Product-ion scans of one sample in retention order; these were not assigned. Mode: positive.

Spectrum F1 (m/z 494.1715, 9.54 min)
95.0840 ... 3%; 109.1007 ... 3%; 123.1160 ... 4%; 135.1158 ... 4%; 161.0355 ... 3%; 172.8222 ... 3%; 195.1360 ... 8%; 229.2613 ... 2%; 240.2314 ... 100%; 240.2676 ... 13%; 258.2418 ... 21%; 289.1444 ... 4%; 290.1441 ... 4%; 325.1071 ... 3%; 344.9659 ... 3%; 466.3855 ... 14%; 476.3496 ... 3%; 476.4086 ... 5%; 489.4974 ... 2%

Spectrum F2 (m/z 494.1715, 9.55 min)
240.1807 ... 50%; 368.3153 ... 3%; 383.2226 ... 3%; 410.3314 ... 3%; 423.4521 ... 4%; 424.3627 ... 3%; 425.3358 ... 3%; 426.3818 ... 10%; 434.3819 ... 3%; 437.4746 ... 4%; 438.3795 ... 11%; 445.3472 ... 4%; 448.4786 ... 7%; 449.7428 ... 4%; 450.8765 ... 4%; 458.4829 ... 10%; 459.4420 ... 7%; 462.5145 ... 7%; 466.4735 ... 21%; 475.7986 ... 15%; 476.4127 ... 100%; 477.3587 ... 21%

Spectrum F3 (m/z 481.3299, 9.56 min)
273.1295 ... 12%; 289.1422 ... 10%; 291.1653 ... 2%; 341.2022 ... 3%; 343.2024 ... 2%; 345.2292 ... 15%; 357.2127 ... 18%; 389.3872 ... 2%; 393.2449 ... 1%; 395.3163 ... 2%; 397.3190 ... 2%; 407.3775 ... 4%; 411.3243 ... 6%; 413.2388 ... 100%; 421.2244 ... 2%; 425.2832 ... 5%; 435.3863 ... 1%; 437.3292 ... 1%; 445.3936 ... 3%; 462.3302 ... 3%; 463.3716 ... 32%; 464.4271 ... 2%

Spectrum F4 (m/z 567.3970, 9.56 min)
135.1165 ... 3%; 219.1014 ... 4%; 235.0962 ... 6%; 273.1480 ... 5%; 285.1479 ... 13%; 291.1588 ... 7%; 293.1388 ... 4%; 303.1588 ... 7%; 341.2102 ... 10%; 345.2047 ... 7%; 355.1903 ... 4%; 356.1935 ... 5%; 357.2048 ... 22%; 358.2086 ... 5%; 359.2199 ... 13%; 363.1807 ... 5%; 373.2001 ... 9%; 374.2037 ... 22%; 375.2143 ... 100%; 429.2612 ... 5%; 431.2771 ... 5%; 443.2781 ... 9%

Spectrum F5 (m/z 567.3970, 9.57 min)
341.2267 ... 4%; 357.2345 ... 3%; 358.2264 ... 4%; 359.2583 ... 7%; 363.1909 ... 4%; 373.2350 ... 3%; 374.2516 ... 4%; 375.2534 ... 10%; 429.3270 ... 5%; 430.3539 ... 7%; 431.3197 ... 15%; 442.3198 ... 5%; 443.3015 ... 20%; 480.4341 ... 2%; 481.3624 ... 4%; 497.2896 ... 11%; 498.3929 ... 38%; 499.3671 ... 100%; 511.3375 ... 4%; 531.3768 ... 3%; 548.4311 ... 7%; 549.3822 ... 22%

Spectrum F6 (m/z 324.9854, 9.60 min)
111.1055 ... 5%; 135.0711 ... 6%; 137.0333 ... 4%; 149.1589 ... 6%; 151.1829 ... 6%; 237.0123 ... 5%; 249.3058 ... 8%; 251.1049 ... 7%; 254.2604 ... 8%; 255.2317 ... 4%; 265.1749 ... 6%; 267.2188 ... 8%; 269.3010 ... 11%; 275.2609 ... 5%; 279.2176 ... 14%; 283.2313 ... 14%; 288.3088 ... 6%; 289.2682 ... 16%; 292.1839 ... 5%; 297.2360 ... 8%; 306.2749 ... 25%; 307.2026 ... 100%

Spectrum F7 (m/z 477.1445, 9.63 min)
337.1868 ... 4%; 353.2263 ... 4%; 357.3045 ... 3%; 367.1531 ... 3%; 375.3172 ... 4%; 391.1808 ... 4%; 393.3260 ... 11%; 407.2288 ... 3%; 409.3054 ... 8%; 417.2071 ... 4%; 419.2232 ... 7%; 421.2440 ... 13%; 431.4494 ... 7%; 433.3014 ... 4%; 435.3542 ... 4%; 441.4170 ... 17%; 442.4276 ... 13%; 445.3874 ... 4%; 449.2713 ... 6%; 458.4380 ... 18%; 459.3441 ... 100%; 460.4072 ... 6%

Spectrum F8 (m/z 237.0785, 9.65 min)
108.1032 ... 5%; 137.1353 ... 7%; 149.1315 ... 9%; 177.0699 ... 2%; 179.1871 ... 20%; 191.1997 ... 2%; 195.0596 ... 34%; 201.2278 ... 10%; 219.1721 ... 100%

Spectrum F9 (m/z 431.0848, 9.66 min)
291.1600 ... 2%; 307.1691 ... 2%; 329.1253 ... 1%; 341.0137 ... 16%; 341.9954 ... 13%; 342.9771 ... 100%; 343.8456 ... 1%; 358.9627 ... 2%; 360.8347 ... 10%; 363.1146 ... 2%; 375.2605 ... 2%; 395.3438 ... 1%; 412.2933 ... 2%; 413.3209 ... 8%

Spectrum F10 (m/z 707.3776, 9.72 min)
499.1810 ... 5%; 513.2277 ... 2%; 549.2931 ... 2%; 555.2798 ... 3%; 563.4586 ... 3%; 567.2824 ... 13%; 571.2822 ... 10%; 581.4633 ... 8%; 583.3575 ... 14%; 605.3596 ... 49%; 619.3749 ... 48%; 621.4388 ... 4%; 623.3831 ... 7%; 637.5598 ... 4%; 639.2907 ... 100%; 649.5345 ... 4%; 651.3960 ... 30%; 661.5643 ... 2%; 671.5106 ... 7%; 688.6820 ... 19%; 689.5201 ... 48%; 690.4403 ... 2%

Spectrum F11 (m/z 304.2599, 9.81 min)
147.1316 ... 13%; 178.1735 ... 15%; 183.1590 ... 10%; 187.1162 ... 6%; 191.7889 ... 18%; 201.1205 ... 14%; 205.1864 ... 11%; 206.1720 ... 8%; 221.0263 ... 7%; 233.1445 ... 12%; 236.0392 ... 11%; 244.2538 ... 6%; 247.1938 ... 32%; 248.1385 ... 32%; 251.2932 ... 7%; 262.0082 ... 12%; 276.2791 ... 38%; 285.2683 ... 42%; 286.2475 ... 100%; 287.2014 ... 28%; 289.1641 ... 6%; 304.2634 ... 72%

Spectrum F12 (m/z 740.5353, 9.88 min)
95.0847 ... 3%; 97.1006 ... 4%; 109.1010 ... 4%; 132.1017 ... 5%; 133.1008 ... 4%; 135.1165 ... 4%; 161.0588 ... 7%; 184.0727 ... 4%; 203.0335 ... 25%; 204.0367 ... 5%; 221.0432 ... 5%; 247.2349 ... 3%; 327.0862 ... 13%; 328.0880 ... 6%; 347.1396 ... 7%; 366.3006 ... 5%; 403.2024 ... 100%; 410.2739 ... 5%; 427.4038 ... 4%; 459.2649 ... 25%; 721.6082 ... 3%; 722.5485 ... 5%

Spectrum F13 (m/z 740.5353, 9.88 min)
403.2436 ... 6%; 459.2818 ... 100%; 460.1089 ... 1%; 672.4191 ... 2%; 704.6707 ... 2%; 721.5905 ... 7%; 722.6036 ... 18%; 723.6116 ... 3%

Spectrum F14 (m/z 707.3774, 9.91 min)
499.1892 ... 6%; 555.2713 ... 4%; 565.4772 ... 5%; 566.6844 ... 9%; 567.3186 ... 11%; 571.2870 ... 9%; 581.3384 ... 9%; 583.2872 ... 19%; 605.3348 ... 55%; 619.3480 ... 48%; 621.3526 ... 8%; 623.3246 ... 10%; 637.4271 ... 7%; 638.7642 ... 22%; 639.3780 ... 95%; 649.4697 ... 9%; 651.3600 ... 31%; 670.6906 ... 5%; 671.4995 ... 11%; 688.5169 ... 40%; 689.4608 ... 100%; 690.4509 ... 7%

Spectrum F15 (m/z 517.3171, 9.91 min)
393.3013 ... 6%; 415.3365 ... 3%; 429.2195 ... 7%; 431.3611 ... 6%; 433.1480 ... 4%; 440.3247 ... 6%; 443.2531 ... 4%; 447.3030 ... 9%; 448.3781 ... 4%; 449.2601 ... 28%; 457.4503 ... 5%; 458.4077 ... 15%; 459.4561 ... 6%; 461.3415 ... 14%; 471.4078 ... 6%; 473.3952 ... 6%; 481.3288 ... 13%; 485.3625 ... 4%; 489.3933 ... 6%; 498.4194 ... 24%; 499.3753 ... 100%; 500.2929 ... 10%

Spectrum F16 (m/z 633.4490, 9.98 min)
289.0999 ... 3%; 305.0876 ... 3%; 345.2869 ... 2%; 359.1856 ... 3%; 361.1932 ... 15%; 429.2453 ... 18%; 493.3434 ... 100%; 497.3482 ... 4%; 509.3217 ... 64%; 531.4525 ... 2%; 547.4380 ... 4%; 549.3615 ... 3%; 559.3392 ... 2%; 563.5265 ... 10%; 565.3582 ... 63%; 575.3800 ... 2%; 577.3749 ... 24%; 589.4290 ... 2%; 597.4937 ... 5%; 614.7390 ... 5%; 615.4794 ... 41%; 633.4493 ... 18%

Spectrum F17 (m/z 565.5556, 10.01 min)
282.2240 ... 5%; 283.2322 ... 12%; 284.1923 ... 6%; 339.1647 ... 3%; 357.1646 ... 11%; 373.1786 ... 19%; 395.2706 ... 2%; 411.2429 ... 2%; 425.3698 ... 2%; 427.2253 ... 4%; 429.2280 ... 25%; 439.1968 ... 2%; 441.2316 ... 35%; 463.4136 ... 2%; 479.3392 ... 5%; 481.2454 ... 4%; 495.3284 ... 6%; 497.2924 ... 100%; 509.3156 ... 4%; 529.3713 ... 3%; 547.3497 ... 17%; 548.3786 ... 3%

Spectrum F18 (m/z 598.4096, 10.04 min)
95.0847 ... 84%; 107.0852 ... 85%; 109.1005 ... 100%; 135.8466 ... 48%; 140.1394 ... 45%; 145.0999 ... 49%; 149.1310 ... 64%; 157.0853 ... 57%; 197.9697 ... 54%; 219.8363 ... 46%; 243.0531 ... 44%; 256.2640 ... 81%; 268.8346 ... 49%; 289.1456 ... 51%; 292.1259 ... 50%; 356.1923 ... 75%; 406.2303 ... 62%; 580.3000 ... 50%; 580.4606 ... 57%

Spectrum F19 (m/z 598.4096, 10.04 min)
393.3043 ... 2%; 394.2314 ... 3%; 462.3507 ... 2%; 474.3180 ... 2%; 495.2907 ... 3%; 496.3386 ... 4%; 512.3492 ... 3%; 513.3074 ... 10%; 514.2456 ... 5%; 529.4391 ... 2%; 530.3898 ... 15%; 538.5125 ... 3%; 542.3675 ... 4%; 552.4556 ... 5%; 553.4026 ... 2%; 554.4932 ... 3%; 562.4847 ... 11%; 563.4789 ... 7%; 566.4133 ... 4%; 579.5570 ... 14%; 580.4526 ... 100%; 581.3934 ... 37%

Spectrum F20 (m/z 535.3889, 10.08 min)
145.0519 ... 8%; 177.0854 ... 59%; 177.9977 ... 40%; 179.0074 ... 21%; 341.2849 ... 7%; 343.2751 ... 7%; 399.2962 ... 8%; 409.3770 ... 5%; 411.2804 ... 11%; 461.4936 ... 5%; 465.3037 ... 7%; 466.3883 ... 6%; 467.3277 ... 64%; 475.4114 ... 6%; 479.3555 ... 11%; 489.4442 ... 5%; 491.4856 ... 6%; 499.4270 ... 11%; 507.4655 ... 5%; 516.5782 ... 19%; 517.4138 ... 100%; 518.2234 ... 5%

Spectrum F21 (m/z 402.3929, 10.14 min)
149.1333 ... 13%; 163.0502 ... 12%; 172.0675 ... 13%; 188.1290 ... 13%; 269.2497 ... 16%; 278.1457 ... 20%; 339.0037 ... 11%; 342.2396 ... 38%; 347.1402 ... 26%; 384.2251 ... 100%; 384.3252 ... 26%

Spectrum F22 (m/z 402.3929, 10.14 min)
249.0617 ... 4%; 276.1423 ... 12%; 290.3353 ... 6%; 300.2494 ... 5%; 303.3339 ... 4%; 319.1924 ... 6%; 328.2410 ... 7%; 332.3133 ... 6%; 333.1336 ... 4%; 334.1349 ... 6%; 342.3465 ... 7%; 346.3188 ... 8%; 347.1931 ... 31%; 357.3799 ... 5%; 366.3498 ... 7%; 367.2913 ... 11%; 370.3298 ... 7%; 371.2467 ... 5%; 374.3151 ... 10%; 384.2565 ... 100%; 385.2510 ... 73%; 386.0428 ... 7%

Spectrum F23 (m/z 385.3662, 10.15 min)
225.1331 ... 4%; 243.1766 ... 11%; 247.0765 ... 4%; 259.0737 ... 9%; 261.0537 ... 10%; 273.1669 ... 5%; 297.2274 ... 6%; 301.1876 ... 5%; 311.2943 ... 6%; 315.2315 ... 6%; 317.1901 ... 16%; 324.2838 ... 51%; 327.2828 ... 5%; 329.0717 ... 12%; 339.2861 ... 7%; 341.2075 ... 4%; 343.2011 ... 4%; 349.1891 ... 8%; 353.2054 ... 17%; 357.2096 ... 7%; 367.2775 ... 100%; 368.3401 ... 8%

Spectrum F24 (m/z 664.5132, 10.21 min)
245.1586 ... 10%; 358.2744 ... 6%; 359.2714 ... 5%; 419.3880 ... 6%; 420.3771 ... 6%; 528.5041 ... 7%; 532.4915 ... 11%; 533.4765 ... 13%; 549.8906 ... 5%; 550.5005 ... 31%; 551.4612 ... 100%; 552.3896 ... 9%; 595.5276 ... 5%; 596.4706 ... 19%; 606.4886 ... 5%; 607.4910 ... 15%; 608.4691 ... 53%; 628.5349 ... 9%; 636.5770 ... 5%; 645.5895 ... 18%; 646.5526 ... 75%; 647.6153 ... 8%

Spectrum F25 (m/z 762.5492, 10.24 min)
167.0704 ... 4%; 195.0765 ... 19%; 281.1293 ... 52%; 464.4045 ... 3%; 478.3999 ... 9%; 482.4210 ... 100%; 483.0767 ... 5%; 492.4713 ... 10%; 508.4506 ... 5%; 526.4567 ... 15%; 594.4390 ... 19%; 605.5547 ... 6%; 649.6292 ... 4%; 693.5734 ... 2%; 694.5475 ... 5%; 704.6452 ... 3%; 718.6324 ... 3%; 726.6501 ... 7%; 730.5732 ... 3%; 743.7577 ... 15%; 744.6387 ... 58%; 745.6279 ... 5%

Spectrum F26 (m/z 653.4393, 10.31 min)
291.0997 ... 15%; 293.0685 ... 33%; 307.1049 ... 14%; 349.1486 ... 20%; 361.1832 ... 14%; 363.2067 ... 11%; 395.2262 ... 14%; 417.2100 ... 20%; 427.2445 ... 14%; 483.2589 ... 33%; 497.3519 ... 17%; 506.3816 ... 12%; 513.1917 ... 16%; 517.3516 ... 13%; 529.3330 ... 22%; 551.3510 ... 100%; 565.3372 ... 51%; 569.2540 ... 25%; 585.2971 ... 85%; 597.3068 ... 23%; 634.7781 ... 15%; 635.4773 ... 67%

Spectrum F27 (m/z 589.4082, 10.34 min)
144.9987 ... 15%; 177.0026 ... 100%; 251.0538 ... 6%; 385.2833 ... 1%; 395.3757 ... 2%; 409.3341 ... 4%; 413.3976 ... 1%; 515.4344 ... 3%; 533.4025 ... 1%; 553.5157 ... 1%; 570.4669 ... 4%; 571.4507 ... 12%

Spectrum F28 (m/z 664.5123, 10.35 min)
245.0924 ... 13%; 246.2224 ... 5%; 358.3541 ... 5%; 359.2540 ... 6%; 420.4401 ... 6%; 438.3974 ... 5%; 532.3987 ... 8%; 533.4689 ... 13%; 550.5184 ... 27%; 551.4634 ... 100%; 552.4350 ... 8%; 596.5229 ... 11%; 606.4575 ... 5%; 607.4876 ... 9%; 608.4501 ... 56%; 628.4398 ... 8%; 629.5201 ... 6%; 632.5167 ... 5%; 636.5702 ... 6%; 645.7330 ... 13%; 646.5531 ... 75%; 647.5536 ... 13%

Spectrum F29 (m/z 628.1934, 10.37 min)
206.9729 ... 5%; 222.9799 ... 26%; 277.2057 ... 5%; 355.1037 ... 19%; 371.0520 ... 59%; 389.2622 ... 4%; 445.0033 ... 22%; 468.3614 ... 5%; 497.2996 ... 8%; 515.3411 ... 4%; 560.5288 ... 4%; 565.4560 ... 5%; 582.4949 ... 6%; 583.4351 ... 9%; 592.3362 ... 16%; 593.1903 ... 27%; 595.6102 ... 4%; 596.4891 ... 5%; 609.5791 ... 33%; 610.5228 ... 100%; 611.6257 ... 4%; 619.2240 ... 4%

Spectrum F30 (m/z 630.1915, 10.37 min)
223.0190 ... 7%; 224.0103 ... 3%; 224.9944 ... 6%; 291.0768 ... 2%; 293.2891 ... 3%; 357.2542 ... 4%; 371.1509 ... 6%; 372.0539 ... 5%; 373.1422 ... 19%; 445.1667 ... 4%; 447.1220 ... 8%; 548.6259 ... 3%; 562.3956 ... 4%; 571.4319 ... 3%; 584.3552 ... 7%; 585.3686 ... 3%; 594.5570 ... 9%; 595.1857 ... 7%; 611.5980 ... 15%; 612.4770 ... 100%; 613.5156 ... 9%; 621.1404 ... 4%

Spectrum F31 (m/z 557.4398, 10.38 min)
391.3813 ... 4%; 409.3972 ... 18%; 427.3262 ... 4%; 465.4364 ... 71%; 483.4457 ... 41%; 489.3946 ... 1%; 501.3356 ... 4%; 521.4971 ... 3%; 539.4027 ... 100%; 540.3514 ... 6%; 557.4480 ... 7%

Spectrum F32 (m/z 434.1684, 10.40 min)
237.0109 ... 29%; 311.1404 ... 1%; 385.0688 ... 100%; 398.3324 ... 2%; 415.4014 ... 5%; 416.3860 ... 16%; 417.1494 ... 36%

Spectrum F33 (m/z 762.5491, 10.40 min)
167.0301 ... 5%; 195.0655 ... 19%; 237.1277 ... 2%; 281.1215 ... 56%; 464.4013 ... 2%; 478.4694 ... 9%; 482.4193 ... 100%; 492.4521 ... 9%; 508.4683 ... 5%; 526.4634 ... 17%; 576.2762 ... 2%; 594.3980 ... 17%; 605.5604 ... 7%; 649.6398 ... 3%; 694.4261 ... 3%; 704.7186 ... 2%; 718.5479 ... 2%; 726.6509 ... 4%; 730.5229 ... 2%; 743.6241 ... 10%; 744.6164 ... 44%; 745.5713 ... 5%

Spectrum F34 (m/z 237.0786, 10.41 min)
104.0805 ... 7%; 107.1159 ... 5%; 141.1628 ... 1%; 145.0812 ... 8%; 147.1337 ... 4%; 149.0759 ... 14%; 151.1123 ... 3%; 153.0443 ... 9%; 155.0317 ... 2%; 158.9871 ... 10%; 178.0896 ... 6%; 179.1125 ... 4%; 181.1085 ... 6%; 193.1760 ... 4%; 194.9760 ... 23%; 199.0909 ... 4%; 201.1242 ... 11%; 207.0591 ... 8%; 209.0184 ... 3%; 219.1227 ... 100%; 220.0223 ... 3%

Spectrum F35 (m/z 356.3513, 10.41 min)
235.2794 ... 1%; 263.2184 ... 1%; 266.9787 ... 11%; 267.9732 ... 23%; 268.9511 ... 14%; 285.0737 ... 2%; 285.9703 ... 5%; 287.0243 ... 4%; 295.3099 ... 4%; 296.3090 ... 4%; 299.1698 ... 3%; 300.1802 ... 5%; 301.1134 ... 2%; 310.0291 ... 1%; 324.3248 ... 10%; 326.3617 ... 1%; 327.3016 ... 3%; 337.1313 ... 1%; 338.2945 ... 18%; 339.1718 ... 6%; 340.1323 ... 2%; 356.3463 ... 100%

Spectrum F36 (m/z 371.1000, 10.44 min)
123.1165 ... 2%; 133.1008 ... 2%; 135.1167 ... 1%; 149.0446 ... 5%; 149.1317 ... 1%; 179.0334 ... 2%; 193.0499 ... 3%; 247.0958 ... 5%; 249.1118 ... 6%; 259.0953 ... 4%; 266.9985 ... 100%; 268.9786 ... 3%; 281.0497 ... 12%; 285.0088 ... 80%; 287.1255 ... 2%; 299.0625 ... 5%; 314.1447 ... 2%; 315.1584 ... 35%; 339.0392 ... 4%; 353.1732 ... 4%; 353.2822 ... 3%; 355.0691 ... 95%

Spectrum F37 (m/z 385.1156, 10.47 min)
133.0497 ... 1%; 135.1167 ... 1%; 147.0654 ... 4%; 149.0445 ... 7%; 163.0602 ... 100%; 181.0707 ... 10%; 237.0789 ... 5%; 281.0504 ... 28%; 297.0460 ... 4%; 299.0610 ... 10%; 311.1642 ... 1%; 329.1740 ... 3%; 339.2306 ... 3%; 356.3789 ... 2%; 367.2260 ... 8%

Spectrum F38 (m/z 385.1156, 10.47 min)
162.9795 ... 100%; 180.9107 ... 4%; 237.0898 ... 2%; 261.1335 ... 1%; 280.9934 ... 6%; 298.8701 ... 1%; 300.3709 ... 2%; 301.2569 ... 2%; 311.1833 ... 2%; 315.1125 ... 1%; 324.2445 ... 1%; 325.2378 ... 2%; 329.0748 ... 8%; 339.2113 ... 3%; 349.2696 ... 7%; 350.3228 ... 3%; 353.1478 ... 2%; 356.4033 ... 1%; 357.2028 ... 1%; 366.3619 ... 8%; 367.2278 ... 46%; 368.4138 ... 3%

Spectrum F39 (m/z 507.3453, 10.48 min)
249.1142 ... 4%; 285.2804 ... 1%; 303.1960 ... 1%; 305.1098 ... 2%; 315.1437 ... 9%; 317.2531 ... 2%; 369.3474 ... 1%; 371.1773 ... 14%; 373.1737 ... 2%; 383.2186 ... 7%; 409.3788 ... 1%; 421.3576 ... 2%; 437.3244 ... 2%; 439.2615 ... 100%; 447.3754 ... 2%; 451.2485 ... 4%; 461.4389 ... 2%; 465.3859 ... 2%; 471.4136 ... 5%; 488.5925 ... 3%; 489.3763 ... 38%; 490.4063 ... 2%

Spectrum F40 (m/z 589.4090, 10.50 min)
144.9804 ... 15%; 177.0327 ... 100%; 177.8343 ... 2%; 251.0634 ... 6%; 395.4703 ... 2%; 413.4796 ... 1%; 515.4730 ... 4%; 521.3876 ... 1%; 531.3427 ... 3%; 533.4603 ... 2%; 545.3699 ... 1%; 553.5725 ... 2%; 570.5189 ... 7%; 571.4803 ... 22%; 572.4797 ... 2%

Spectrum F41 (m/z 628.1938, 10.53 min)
207.0292 ... 6%; 222.9625 ... 16%; 355.1096 ... 11%; 371.0663 ... 48%; 445.1051 ... 19%; 497.3965 ... 6%; 515.4288 ... 3%; 543.4382 ... 4%; 559.3688 ... 4%; 560.5114 ... 5%; 570.4298 ... 4%; 574.5512 ... 3%; 583.4358 ... 8%; 584.5334 ... 4%; 591.6503 ... 6%; 592.5773 ... 10%; 593.1979 ... 14%; 600.3049 ... 3%; 609.5074 ... 20%; 610.5285 ... 100%; 611.4360 ... 14%; 619.2665 ... 4%

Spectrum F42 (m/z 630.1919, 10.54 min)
223.0142 ... 7%; 371.0904 ... 8%; 372.1317 ... 4%; 373.1859 ... 12%; 375.2971 ... 5%; 376.2037 ... 3%; 382.2369 ... 4%; 408.2151 ... 6%; 447.2148 ... 7%; 546.4726 ... 6%; 559.1819 ... 3%; 562.4691 ... 6%; 567.5609 ... 3%; 574.6033 ... 7%; 586.7071 ... 4%; 594.1643 ... 14%; 595.1627 ... 15%; 598.4290 ... 4%; 611.7400 ... 37%; 612.5126 ... 100%; 613.3586 ... 10%; 621.9456 ... 3%

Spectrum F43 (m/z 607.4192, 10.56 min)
277.2724 ... 2%; 385.3816 ... 6%; 429.4150 ... 2%; 471.2925 ... 3%; 483.3042 ... 4%; 505.3939 ... 2%; 519.5543 ... 3%; 533.4734 ... 2%; 537.5329 ... 2%; 539.3544 ... 11%; 547.5442 ... 2%; 549.4743 ... 5%; 551.3940 ... 14%; 561.5809 ... 3%; 563.4477 ... 2%; 571.5535 ... 11%; 575.2441 ... 3%; 579.5200 ... 2%; 588.8143 ... 17%; 589.4966 ... 100%; 590.3857 ... 8%; 598.8386 ... 2%

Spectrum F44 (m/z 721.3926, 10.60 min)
491.3956 ... 3%; 513.2505 ... 6%; 563.2143 ... 4%; 567.4913 ... 4%; 569.3795 ... 6%; 581.3548 ... 15%; 585.3364 ... 9%; 597.2893 ... 13%; 605.5032 ... 3%; 617.4689 ... 3%; 619.3380 ... 60%; 635.4075 ... 15%; 637.4006 ... 12%; 651.6320 ... 4%; 653.3295 ... 90%; 663.3057 ... 6%; 665.4061 ... 20%; 675.5867 ... 3%; 685.5636 ... 13%; 702.6040 ... 24%; 703.5189 ... 100%; 704.3385 ... 5%

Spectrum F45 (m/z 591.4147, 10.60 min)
145.0281 ... 6%; 146.0314 ... 3%; 177.0542 ... 100%; 178.0576 ... 51%; 179.0596 ... 9%; 195.0646 ... 1%; 251.0910 ... 1%; 591.4146 ... 39%

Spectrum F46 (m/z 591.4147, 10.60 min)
145.0287 ... 15%; 146.0266 ... 6%; 177.0199 ... 100%; 177.9865 ... 44%; 179.0136 ... 5%; 251.0591 ... 19%; 252.0496 ... 12%; 253.0175 ... 2%; 395.3610 ... 2%; 396.3450 ... 4%; 414.4074 ... 2%; 516.4294 ... 5%; 517.4916 ... 1%; 572.4796 ... 5%; 573.4522 ... 4%; 591.4075 ... 14%

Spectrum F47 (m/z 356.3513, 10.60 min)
123.1539 ... 5%; 235.0426 ... 7%; 239.2842 ... 6%; 267.1593 ... 15%; 268.0289 ... 14%; 269.0302 ... 6%; 270.2513 ... 8%; 285.1770 ... 8%; 285.9837 ... 8%; 287.1032 ... 6%; 295.3245 ... 5%; 296.2560 ... 13%; 300.1567 ... 10%; 301.1238 ... 66%; 310.2111 ... 25%; 313.1679 ... 4%; 320.3368 ... 9%; 324.2214 ... 23%; 337.4099 ... 17%; 338.3434 ... 100%; 339.2369 ... 34%; 341.1250 ... 4%

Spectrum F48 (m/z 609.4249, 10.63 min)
405.2873 ... 2%; 407.3721 ... 2%; 469.4159 ... 2%; 485.2963 ... 2%; 525.4824 ... 3%; 535.5041 ... 2%; 537.9362 ... 2%; 539.4099 ... 3%; 541.3394 ... 13%; 551.4485 ... 7%; 552.8813 ... 2%; 553.4948 ... 5%; 563.5635 ... 3%; 564.7108 ... 3%; 565.6040 ... 3%; 567.7322 ... 2%; 573.4940 ... 13%; 577.6078 ... 3%; 581.5369 ... 3%; 590.8173 ... 18%; 591.4892 ... 100%; 592.3146 ... 7%

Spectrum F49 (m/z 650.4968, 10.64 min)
324.3792 ... 13%; 371.3727 ... 5%; 372.3266 ... 5%; 492.4539 ... 4%; 514.3430 ... 3%; 525.4498 ... 4%; 526.3464 ... 9%; 537.4728 ... 4%; 548.1990 ... 6%; 551.4664 ... 7%; 564.4445 ... 6%; 566.4279 ... 5%; 581.4077 ... 6%; 582.4176 ... 24%; 592.5392 ... 3%; 594.4821 ... 6%; 604.4891 ... 4%; 614.6361 ... 9%; 615.5623 ... 5%; 631.5192 ... 9%; 632.5084 ... 100%; 633.4812 ... 9%

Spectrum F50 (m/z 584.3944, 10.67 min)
379.1953 ... 5%; 380.2292 ... 7%; 393.2089 ... 4%; 411.2146 ... 18%; 433.2404 ... 6%; 443.3078 ... 4%; 444.2987 ... 4%; 460.4288 ... 4%; 461.4153 ... 4%; 479.2512 ... 10%; 481.3919 ... 4%; 482.4395 ... 4%; 498.5714 ... 14%; 499.3420 ... 100%; 500.1682 ... 5%; 515.4869 ... 9%; 516.3578 ... 23%; 528.3375 ... 4%; 548.4136 ... 4%; 565.4635 ... 13%; 566.4726 ... 43%; 567.4130 ... 23%

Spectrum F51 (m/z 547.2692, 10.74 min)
289.0871 ... 3%; 343.2136 ... 5%; 345.1889 ... 3%; 407.3112 ... 3%; 411.3507 ... 8%; 423.2509 ... 12%; 461.3415 ... 5%; 463.1591 ... 5%; 473.4464 ... 3%; 477.4179 ... 5%; 478.5207 ... 6%; 479.3409 ... 51%; 487.5152 ... 3%; 490.3498 ... 3%; 491.3438 ... 10%; 501.5121 ... 4%; 511.4974 ... 9%; 512.4565 ... 3%; 519.3915 ... 4%; 528.4981 ... 48%; 529.4644 ... 100%; 530.4363 ... 12%

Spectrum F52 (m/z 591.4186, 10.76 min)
145.0282 ... 6%; 146.0315 ... 3%; 177.0542 ... 100%; 178.0576 ... 56%; 179.0595 ... 13%; 195.0648 ... 2%; 196.0684 ... 1%; 251.0913 ... 1%; 591.4144 ... 22%

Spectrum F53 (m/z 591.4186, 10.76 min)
144.9644 ... 15%; 145.9594 ... 7%; 176.9538 ... 100%; 177.9795 ... 50%; 178.9877 ... 9%; 251.0181 ... 15%; 252.0874 ... 11%; 253.0029 ... 2%; 395.4015 ... 1%; 396.3027 ... 3%; 411.3703 ... 1%; 414.3701 ... 2%; 516.4435 ... 4%; 517.4420 ... 2%; 523.3455 ... 2%; 534.4821 ... 1%; 572.4981 ... 6%; 573.4527 ... 11%; 574.3656 ... 2%; 591.4168 ... 16%

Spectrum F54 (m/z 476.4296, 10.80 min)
257.1802 ... 4%; 305.3337 ... 10%; 389.3996 ... 5%; 391.2226 ... 6%; 393.2975 ... 6%; 395.0367 ... 8%; 419.3636 ... 4%; 420.2991 ... 16%; 421.3258 ... 14%; 431.4150 ... 7%; 439.6503 ... 7%; 440.5324 ... 9%; 441.4174 ... 11%; 444.2856 ... 11%; 448.3633 ... 5%; 457.4545 ... 24%; 458.3778 ... 100%; 459.3081 ... 66%; 460.1137 ... 4%; 461.0826 ... 4%; 461.9570 ... 4%; 467.0482 ... 5%

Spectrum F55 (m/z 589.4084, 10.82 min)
144.9690 ... 15%; 176.9937 ... 100%; 177.8949 ... 1%; 251.0610 ... 10%; 395.4120 ... 2%; 413.3865 ... 2%; 515.4654 ... 3%; 533.3940 ... 1%; 553.4767 ... 1%; 570.4725 ... 4%; 571.5057 ... 8%

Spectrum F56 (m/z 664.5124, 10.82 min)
231.1343 ... 7%; 344.3275 ... 4%; 345.2533 ... 4%; 433.4231 ... 4%; 434.3676 ... 6%; 533.5119 ... 9%; 547.5990 ... 4%; 550.5652 ... 17%; 551.4876 ... 59%; 552.4276 ... 7%; 564.5183 ... 7%; 565.4802 ... 27%; 596.4572 ... 8%; 606.5887 ... 5%; 607.5649 ... 10%; 608.4563 ... 52%; 628.5887 ... 9%; 629.6200 ... 4%; 632.5638 ... 4%; 645.7811 ... 29%; 646.6096 ... 100%; 647.4405 ... 10%

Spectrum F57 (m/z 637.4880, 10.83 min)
95.0848 ... 1%; 118.0858 ... 2%; 133.0858 ... 2%; 155.1176 ... 2%; 171.1485 ... 3%; 185.1644 ... 15%; 213.1591 ... 10%; 217.1541 ... 11%; 293.1386 ... 2%; 308.2571 ... 4%; 326.2678 ... 4%; 365.3509 ... 1%; 393.3464 ... 72%; 421.3414 ... 100%; 438.3688 ... 1%; 439.3525 ... 6%; 492.4141 ... 2%; 520.4103 ... 1%; 538.4243 ... 1%; 637.4893 ... 8%

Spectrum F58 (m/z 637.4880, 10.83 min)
213.0772 ... 2%; 217.1017 ... 8%; 330.2005 ... 7%; 421.3371 ... 7%; 439.3115 ... 1%; 510.4669 ... 1%; 520.4055 ... 14%; 538.3809 ... 100%; 539.0139 ... 2%; 569.3846 ... 3%; 579.4639 ... 1%; 581.2607 ... 2%; 601.6207 ... 1%; 609.4579 ... 4%; 618.8098 ... 2%; 619.4805 ... 13%

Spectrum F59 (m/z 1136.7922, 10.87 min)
592.4336 ... 5%; 625.4380 ... 6%; 643.4548 ... 43%; 661.4308 ... 100%; 662.4096 ... 3%; 832.7061 ... 1%; 846.5461 ... 3%; 872.7148 ... 2%; 953.7388 ... 1%; 971.7694 ... 4%; 1036.9863 ... 2%; 1060.7185 ... 2%; 1078.8339 ... 2%; 1092.8394 ... 4%; 1100.7516 ... 4%; 1118.9481 ... 38%

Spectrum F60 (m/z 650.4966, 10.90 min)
371.3535 ... 6%; 446.3739 ... 5%; 492.4751 ... 4%; 525.3859 ... 6%; 526.3707 ... 21%; 537.5412 ... 9%; 548.4327 ... 8%; 551.4572 ... 5%; 564.4491 ... 7%; 566.3776 ... 5%; 580.4317 ... 7%; 581.4924 ... 8%; 582.4038 ... 31%; 592.5444 ... 4%; 594.3997 ... 8%; 614.6206 ... 11%; 615.5614 ... 5%; 618.6167 ... 4%; 622.4932 ... 5%; 631.5684 ... 19%; 632.5201 ... 100%; 633.4719 ... 12%

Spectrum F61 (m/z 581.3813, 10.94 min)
135.1165 ... 43%; 231.1741 ... 40%; 275.1273 ... 41%; 289.1426 ... 46%; 291.1581 ... 92%; 305.1378 ... 47%; 307.1530 ... 42%; 341.1745 ... 40%; 343.1899 ... 46%; 355.1904 ... 54%; 359.1846 ... 89%; 371.1849 ... 41%; 373.2001 ... 79%; 377.1948 ... 57%; 389.1948 ... 100%; 439.2468 ... 47%; 441.2624 ... 38%; 457.2578 ... 51%; 495.3099 ... 43%; 513.3204 ... 49%; 563.3690 ... 47%; 581.3878 ... 95%

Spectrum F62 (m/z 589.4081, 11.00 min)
144.9915 ... 14%; 177.0246 ... 100%; 251.0628 ... 10%; 385.2050 ... 2%; 395.3983 ... 2%; 411.4210 ... 1%; 413.4052 ... 1%; 475.2864 ... 3%; 515.4272 ... 3%; 521.4846 ... 2%; 531.4080 ... 1%; 533.4211 ... 4%; 545.4056 ... 4%; 552.5292 ... 1%; 553.4830 ... 3%; 557.5912 ... 1%; 561.4908 ... 1%; 570.5052 ... 15%; 571.4810 ... 34%; 572.4783 ... 2%

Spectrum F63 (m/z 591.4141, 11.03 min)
95.0849 ... 3%; 97.1006 ... 2%; 109.1008 ... 4%; 121.1009 ... 2%; 123.1168 ... 2%; 135.1165 ... 2%; 145.0278 ... 7%; 146.0320 ... 2%; 151.0387 ... 5%; 152.0372 ... 2%; 177.0542 ... 100%; 178.0575 ... 55%; 179.0596 ... 10%; 195.0642 ... 2%; 332.2243 ... 3%; 333.2272 ... 2%; 334.2429 ... 2%; 350.2348 ... 8%; 351.2380 ... 4%; 572.4299 ... 2%; 573.4368 ... 3%; 591.4160 ... 12%

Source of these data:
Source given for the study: soil microbial community
MS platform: LTQ Orbitrap Velos Pro
Preparation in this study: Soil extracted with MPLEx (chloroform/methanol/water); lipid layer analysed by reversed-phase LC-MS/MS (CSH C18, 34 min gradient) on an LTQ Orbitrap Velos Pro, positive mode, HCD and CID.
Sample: treatment: dry soil, no rewetting; time: 0 min after wet-up; material: arid grassland soil; method: LC-MS/MS positive mode, reversed-phase lipidomics
Data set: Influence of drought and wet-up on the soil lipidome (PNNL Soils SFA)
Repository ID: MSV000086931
